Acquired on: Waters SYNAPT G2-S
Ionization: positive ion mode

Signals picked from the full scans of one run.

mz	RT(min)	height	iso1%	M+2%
980.309	8.43	2.0e3	-	-
283.172	8.43	6.4e2	-	-
1057.331	8.43	5.4e2	-	-
982.311	8.46	1.7e3	74	41
195.114	8.46	1.1e3	-	-
1055.337	8.46	1.0e3	-	-
269.096	8.46	1.0e3	-	-
75.084	8.46	6.2e2	-	-
197.124	8.46	5.9e2	-	-
907.290	8.52	3.1e3	89	54
710.225	8.52	1.1e3	-	-
346.309	8.52	7.6e2	-	-
516.251	8.52	5.9e2	-	-
631.827	8.52	5.9e2	-	-
981.312	8.55	1.6e3	-	-
836.263	8.55	8.5e2	-	-
832.266	8.58	5.0e3	80	66
1054.333	8.58	9.6e2	-	-
762.242	8.58	9.6e2	-	-
429.091	8.58	4.7e2	-	-
686.223	8.62	1.6e3	-	-
620.833	8.62	9.0e2	78	-
906.289	8.65	3.2e3	-	-
166.080	8.74	4.9e2	-	-
759.243	8.77	3.9e3	-	-
760.241	8.77	3.5e3	-	-
835.265	8.77	1.8e3	-	-
217.100	8.77	6.8e2	-	-
818.385	8.77	6.1e2	-	-
239.144	8.77	5.1e2	-	-
288.251	8.77	5.0e2	-	-
242.279	8.80	1.1e3	-	-
121.032	8.84	1.3e3	-	-
311.195	8.84	9.2e2	-	-
910.292	8.84	6.4e2	-	-
612.197	8.84	5.0e2	-	-
982.313	8.87	1.5e3	-	-
187.138	8.87	1.2e3	-	-
1056.335	8.87	9.0e2	-	-
570.610	8.93	4.7e2	-	-
297.178	8.96	1.5e3	-	-
230.243	8.96	1.4e3	-	-
355.070	8.96	9.7e2	-	-
305.155	8.96	7.5e2	-	-
711.228	8.96	5.0e2	-	-
194.111	8.99	5.8e3	10	-
758.243	8.99	5.1e3	-	-
195.115	8.99	1.0e3	-	-
761.241	9.02	1.7e3	-	-
686.218	9.02	1.7e3	-	-
281.047	9.02	9.4e2	-	-
202.174	9.02	7.2e2	-	-
224.122	9.02	7.1e2	-	-
520.340	9.02	5.1e2	-	-
685.220	9.09	2.0e3	-	-
1055.346	9.09	6.2e2	-	-
432.283	9.09	5.3e2	-	-
320.292	9.09	5.0e2	-	-
306.304	9.15	6.4e2	-	-
283.162	9.18	1.8e3	-	-
228.221	9.18	8.2e2	-	-
348.325	9.18	8.2e2	-	-
381.082	9.24	5.9e2	-	-
415.255	9.24	4.8e2	-	-
693.196	9.28	8.4e2	-	-
684.220	9.33	3.2e3	-	-
687.218	9.33	9.1e2	-	-
759.243	9.37	3.5e3	-	-
981.315	9.37	1.1e3	-	-
536.173	9.37	5.5e2	-	-
177.106	9.37	5.3e2	-	-
332.355	9.37	4.9e2	-	-
269.146	9.43	1.2e3	-	-
818.416	9.46	1.3e3	-	-
213.202	9.46	5.2e2	-	-
300.288	9.50	4.7e2	-	-
146.085	9.55	5.0e2	-	-
283.172	9.59	7.4e2	-	-
333.086	9.59	7.0e2	-	-
144.095	9.59	6.4e2	-	-
255.129	9.62	2.5e3	-	-
762.238	9.62	9.4e2	-	-
162.105	9.65	1.2e3	-	-
187.138	9.65	1.1e3	-	-
289.136	9.65	1.0e3	-	-
213.081	9.65	8.4e2	-	-
195.070	9.65	7.3e2	-	-
173.122	9.65	7.0e2	-	-
271.125	9.65	6.8e2	-	-
227.097	9.65	6.8e2	-	-
349.183	9.65	6.4e2	-	-
241.113	9.68	1.2e3	-	-
262.160	9.68	1.0e3	-	-
1056.344	9.68	4.6e2	-	-
611.197	9.72	7.0e2	-	-
211.102	9.77	4.9e2	-	-
365.105	9.84	7.2e2	-	-
752.257	9.90	7.1e2	-	-
99.084	9.90	5.7e2	-	-
501.291	9.99	6.9e2	-	-
